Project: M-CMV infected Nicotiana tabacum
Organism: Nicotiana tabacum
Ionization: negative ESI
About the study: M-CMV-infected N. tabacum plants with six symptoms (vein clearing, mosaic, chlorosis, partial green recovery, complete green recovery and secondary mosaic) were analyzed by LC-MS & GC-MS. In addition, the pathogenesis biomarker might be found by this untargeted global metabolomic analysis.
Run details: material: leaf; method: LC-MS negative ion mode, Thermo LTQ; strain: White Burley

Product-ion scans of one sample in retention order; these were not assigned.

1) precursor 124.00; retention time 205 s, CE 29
Mass	I(rel)
61.74	100.0
79.62	99.6
123.82	57.6
104.83	33.2
103.71	10.2
92.86	8.4
91.93	8.1
90.82	4.4
59.75	4.0
105.83	3.6

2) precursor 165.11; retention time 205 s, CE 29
Mass	I(rel)
146.84	100.0
136.97	80.3
148.95	53.9
120.82	46.7
165.04	43.8
132.95	43.1
136.10	34.8
74.70	28.7
101.79	22.3
92.75	20.8
100.72	20.0
133.88	17.4
86.79	15.1
147.89	13.9
73.78	13.2
118.74	12.5
134.85	11.6
102.79	11.0
60.87	10.7
75.78	10.6
99.79	9.9
119.97	9.1

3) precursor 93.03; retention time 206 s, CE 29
Mass	I(rel)
92.71	100.0

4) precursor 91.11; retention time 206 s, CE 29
Mass	I(rel)
89.06	100.0
71.90	26.8

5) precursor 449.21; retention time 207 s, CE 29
Mass	I(rel)
240.88	100.0
256.86	71.2
238.82	18.7
241.98	7.5
257.90	4.6
258.95	3.3

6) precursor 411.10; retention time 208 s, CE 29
Mass	I(rel)
220.82	100.0
160.90	59.2
148.94	19.2
189.11	9.5
142.91	8.9
130.90	5.4
203.14	5.1

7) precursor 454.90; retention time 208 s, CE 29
Mass	I(rel)
340.15	100.0
437.34	99.4
395.27	84.7
411.18	75.1
413.35	68.9
229.11	46.0
244.12	29.7
391.51	29.5
433.45	27.4
381.40	25.9
145.07	23.1
428.21	22.1
414.31	21.4
224.23	20.9
429.93	20.1
181.97	20.0
210.17	19.6
435.57	19.3
169.04	17.7
267.71	17.0
223.16	16.5
410.28	16.1

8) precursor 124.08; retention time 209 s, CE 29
Mass	I(rel)
61.66	100.0
79.66	72.9
123.81	65.5
104.93	20.0
78.82	10.1
90.88	9.0
91.87	8.2
104.02	7.6
105.71	6.6
92.72	5.2
59.79	3.4

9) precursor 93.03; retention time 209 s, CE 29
Mass	I(rel)
92.82	100.0
91.94	4.6

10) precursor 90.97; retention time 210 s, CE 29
Mass	I(rel)
90.72	100.0
70.93	0.1
71.99	0.1
62.98	0.1
75.97	0.1

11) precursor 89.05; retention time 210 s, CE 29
Mass	I(rel)
88.77	100.0
74.89	0.1
75.89	0.1

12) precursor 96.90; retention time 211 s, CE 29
Mass	I(rel)
96.60	100.0
52.72	3.0

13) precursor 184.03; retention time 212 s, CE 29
Mass	I(rel)
164.93	100.0
139.00	90.3
88.87	89.7
165.93	82.1
154.65	42.4
140.95	40.2
120.97	40.1
139.87	30.3
146.90	27.7
90.99	25.4
145.93	24.8
170.76	22.3
115.83	20.9
68.71	16.3
166.95	15.9
164.03	15.3
114.88	12.9
131.79	12.7
132.90	12.3
156.69	12.1
91.90	11.9
133.85	10.8

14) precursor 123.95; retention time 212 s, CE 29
Mass	I(rel)
61.79	100.0
123.92	51.0
79.77	41.9
104.88	20.1
79.17	19.3
103.91	7.3
59.80	7.0
92.91	5.0
105.99	4.2
91.57	4.1
90.56	3.0

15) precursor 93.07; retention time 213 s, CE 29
Mass	I(rel)
92.75	100.0
60.95	0.2
73.02	0.1
60.01	0.1

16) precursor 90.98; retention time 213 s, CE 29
Mass	I(rel)
90.78	100.0
76.93	0.1

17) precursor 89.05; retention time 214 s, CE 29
Mass	I(rel)
88.84	100.0
87.99	16.1

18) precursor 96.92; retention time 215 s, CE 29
Mass	I(rel)
96.70	100.0
52.67	4.2

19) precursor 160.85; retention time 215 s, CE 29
Mass	I(rel)
116.73	100.0
130.99	47.3
132.86	45.3
100.69	35.7
112.95	32.8
72.78	22.7
88.79	22.3
160.95	17.0
142.97	14.3
114.92	13.0
82.73	12.9
96.98	12.6
115.88	9.6
129.89	9.4
58.58	8.0
84.93	7.5
99.01	7.1
132.07	4.9
102.80	3.9
112.07	3.4
70.73	3.1

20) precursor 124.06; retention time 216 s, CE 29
Mass	I(rel)
61.58	100.0
79.64	63.8
123.87	63.6
104.75	21.9
91.73	12.2
103.79	9.4
92.71	7.6
59.84	7.5
90.70	6.2
78.51	6.2
105.93	5.1

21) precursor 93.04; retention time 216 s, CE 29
Mass	I(rel)
92.81	100.0
72.91	0.5
61.92	0.1
63.90	0.1

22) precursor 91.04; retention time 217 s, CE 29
Mass	I(rel)
90.77	100.0
72.94	0.1

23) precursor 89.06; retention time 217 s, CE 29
Mass	I(rel)
88.71	100.0
59.00	0.1

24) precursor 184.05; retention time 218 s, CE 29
Mass	I(rel)
88.79	100.0
165.96	90.3
164.90	72.1
141.04	37.8
154.94	37.3
138.91	35.7
147.00	26.8
120.87	26.2
139.87	21.6
90.89	21.0
91.88	20.5
68.84	18.1
156.85	17.3
170.88	15.2
123.86	14.1
132.99	12.1
155.90	12.0
119.92	11.8
146.00	11.5
167.02	10.9
115.87	10.9
153.94	10.1

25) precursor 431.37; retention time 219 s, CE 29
Mass	I(rel)
261.17	100.0
187.02	94.1
262.09	11.1
188.15	6.3
125.04	3.4

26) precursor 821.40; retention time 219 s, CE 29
Mass	I(rel)
698.31	100.0
789.45	32.4
790.52	9.7
517.26	8.6
803.38	8.5
666.41	3.7

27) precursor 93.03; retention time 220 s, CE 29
Mass	I(rel)
92.74	100.0
74.00	0.4
71.99	0.1

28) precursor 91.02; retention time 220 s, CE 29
Mass	I(rel)
90.71	100.0
70.91	0.3

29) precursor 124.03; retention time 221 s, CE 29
Mass	I(rel)
61.68	100.0
79.75	77.9
123.82	67.1
104.85	23.7
59.79	17.8
79.03	14.1
103.82	14.1
91.79	7.9
92.88	3.9
90.75	3.8
96.73	3.6

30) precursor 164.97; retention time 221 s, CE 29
Mass	I(rel)
136.92	100.0
146.91	87.6
148.96	69.8
132.97	61.7
120.96	53.1
164.92	52.4
135.97	43.2
73.81	33.7
74.97	32.3
100.90	26.2
92.88	23.6
147.88	19.7
86.77	17.7
120.12	17.2
101.90	17.2
102.89	16.2
117.84	14.6
99.77	14.3
149.80	13.9
135.05	12.5
133.98	12.1
131.71	11.9

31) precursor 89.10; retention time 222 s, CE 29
Mass	I(rel)
88.81	100.0
74.88	0.3

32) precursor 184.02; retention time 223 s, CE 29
Mass	I(rel)
165.96	100.0
88.78	84.3
164.96	75.9
138.95	55.9
140.09	34.5
170.80	29.2
140.97	28.1
123.98	25.8
145.92	22.3
146.89	16.5
132.89	15.8
120.88	15.6
152.85	15.0
89.78	14.9
154.93	14.6
91.89	14.4
68.79	13.7
153.93	13.0
133.74	11.7
114.81	10.2
144.71	9.7
90.72	9.7

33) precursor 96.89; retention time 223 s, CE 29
Mass	I(rel)
96.72	100.0
52.79	4.4

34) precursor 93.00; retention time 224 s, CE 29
Mass	I(rel)
92.78	100.0
91.80	3.2

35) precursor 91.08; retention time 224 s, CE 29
Mass	I(rel)
90.83	100.0
88.89	0.5
58.90	0.4
75.07	0.1

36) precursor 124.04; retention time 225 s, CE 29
Mass	I(rel)
79.63	100.0
61.68	97.8
123.75	77.8
104.90	31.8
91.88	16.9
78.96	12.8
103.93	11.4
105.97	10.3
90.93	9.3
61.05	7.0
96.83	6.2
92.96	5.8
59.83	3.6

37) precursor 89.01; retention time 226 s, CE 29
Mass	I(rel)
88.92	100.0
87.91	14.4

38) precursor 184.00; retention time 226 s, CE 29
Mass	I(rel)
88.93	100.0
139.87	83.3
165.06	77.2
165.96	68.4
138.98	59.5
154.84	43.3
145.90	38.0
140.88	34.5
120.95	29.8
123.98	26.9
144.85	24.2
114.82	23.2
132.81	22.6
147.00	22.4
164.02	21.8
170.82	21.6
119.91	21.5
68.75	20.3
155.86	18.6
90.87	17.3
92.90	15.7
102.93	15.3

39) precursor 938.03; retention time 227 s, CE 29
Mass	I(rel)
803.36	100.0
771.49	3.5

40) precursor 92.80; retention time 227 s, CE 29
Mass	I(rel)
92.88	100.0
92.01	9.1

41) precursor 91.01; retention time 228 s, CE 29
Mass	I(rel)
90.71	100.0
90.02	14.6

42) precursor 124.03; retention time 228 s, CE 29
Mass	I(rel)
61.68	100.0
79.59	75.1
123.79	66.7
104.83	30.2
103.84	14.0
91.86	8.4
90.71	6.4
59.74	5.7
97.00	3.5

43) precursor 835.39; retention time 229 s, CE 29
Mass	I(rel)
803.42	100.0
804.42	35.6
771.42	22.5
772.44	9.5

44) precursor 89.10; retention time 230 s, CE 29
Mass	I(rel)
88.69	100.0
87.69	11.6

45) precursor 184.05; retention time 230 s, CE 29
Mass	I(rel)
88.89	100.0
165.96	81.0
164.86	70.6
139.00	44.3
154.43	33.2
145.99	31.4
146.85	29.1
139.96	26.4
90.95	24.5
120.89	22.2
155.14	20.4
115.81	19.8
132.96	19.8
141.03	19.6
91.91	18.3
119.88	18.2
114.87	15.2
167.12	15.1
92.93	14.0
170.97	14.0
144.82	13.9
123.80	13.8

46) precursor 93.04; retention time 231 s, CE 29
Mass	I(rel)
92.76	100.0
73.97	0.1
61.89	0.1

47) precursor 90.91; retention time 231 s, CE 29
Mass	I(rel)
90.71	100.0
89.00	0.5
73.10	0.1

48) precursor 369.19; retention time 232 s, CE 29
Mass	I(rel)
178.86	100.0
160.85	11.0
142.92	10.7
118.83	7.5
112.88	6.8
130.83	3.9
285.22	3.5

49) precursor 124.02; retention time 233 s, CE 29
Mass	I(rel)
61.75	100.0
79.67	79.0
123.87	46.1
104.91	30.5
78.72	10.4
103.84	8.6
92.00	6.4
90.84	6.1
92.87	3.1

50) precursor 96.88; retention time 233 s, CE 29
Mass	I(rel)
96.75	100.0
52.69	4.0

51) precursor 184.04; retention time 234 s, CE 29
Mass	I(rel)
165.91	100.0
164.91	58.9
88.81	54.2
145.78	38.2
138.99	34.0
155.00	27.0
140.85	21.8
146.95	21.5
120.79	21.3
139.97	21.3
170.94	20.7
91.78	18.1
122.85	16.3
90.75	15.9
114.89	14.8
123.93	14.7
156.01	11.6
131.91	9.6
132.81	9.5
163.63	9.1
166.95	8.1
119.81	8.0

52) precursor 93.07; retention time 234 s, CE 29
Mass	I(rel)
92.76	100.0

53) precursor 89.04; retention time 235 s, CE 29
Mass	I(rel)
88.72	100.0
75.91	0.1

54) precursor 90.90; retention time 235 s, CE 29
Mass	I(rel)
90.74	100.0
88.83	1.1
72.88	0.2
77.01	0.1

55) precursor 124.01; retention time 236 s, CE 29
Mass	I(rel)
61.78	100.0
123.85	99.9
79.77	92.5
104.84	37.7
78.84	19.5
59.68	14.7
92.88	13.0
90.88	12.2
103.78	9.9
91.76	5.3
96.92	3.7

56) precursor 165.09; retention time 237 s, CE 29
Mass	I(rel)
148.86	100.0
146.88	33.7
136.91	29.9
164.88	27.6
132.98	18.5
100.85	13.5
136.03	12.0
120.88	11.9
149.93	11.7
74.88	11.4
101.89	10.3
133.90	9.1
92.93	8.8
73.83	6.9
86.72	5.7
120.08	5.1
60.73	4.7
75.83	4.3
118.77	4.2
131.89	3.8
99.83	3.6
102.86	3.3

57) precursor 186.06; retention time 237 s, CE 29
Mass	I(rel)
166.97	100.0
168.08	55.3
147.91	50.2
124.88	49.4
165.96	47.1
146.97	44.6
123.87	37.5
91.84	23.7
92.94	23.4
140.99	22.4
116.80	20.3
121.90	19.9
90.99	18.2
155.06	17.9
115.98	17.8
146.01	16.4
122.82	15.4
90.02	12.4
170.75	10.5
140.13	10.4
111.85	9.5
186.00	9.2

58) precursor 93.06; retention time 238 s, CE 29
Mass	I(rel)
92.69	100.0
72.90	0.2
72.08	0.1
62.02	0.1

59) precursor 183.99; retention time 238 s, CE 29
Mass	I(rel)
165.94	100.0
88.93	85.3
165.03	75.7
138.90	56.3
145.77	26.5
92.02	25.6
139.98	25.1
164.38	23.9
147.00	22.7
123.86	22.1
121.09	21.9
170.64	21.0
154.93	19.9
140.89	16.5
153.00	16.0
119.91	15.4
144.87	14.2
110.65	12.1
92.89	12.0
156.48	11.1
147.95	10.7
112.84	10.6

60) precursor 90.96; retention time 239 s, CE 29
Mass	I(rel)
90.78	100.0
70.95	0.3
58.89	0.1
75.95	0.1
73.01	0.1
61.05	0.1

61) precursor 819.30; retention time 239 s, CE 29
Mass	I(rel)
517.19	100.0
787.37	25.7
775.42	13.8
518.23	13.0
301.22	10.7
696.34	7.1
788.47	5.3
337.04	4.2
697.35	4.1
257.17	3.8
776.35	3.7
743.32	3.3

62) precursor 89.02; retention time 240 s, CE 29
Mass	I(rel)
88.70	100.0
74.95	0.3
76.90	0.1
84.90	0.1

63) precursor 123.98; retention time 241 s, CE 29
Mass	I(rel)
79.57	100.0
61.78	97.2
123.88	76.9
104.88	28.0
90.85	11.6
59.85	10.3
103.88	7.3
92.80	4.5
105.96	4.4
96.99	3.9
91.85	3.8
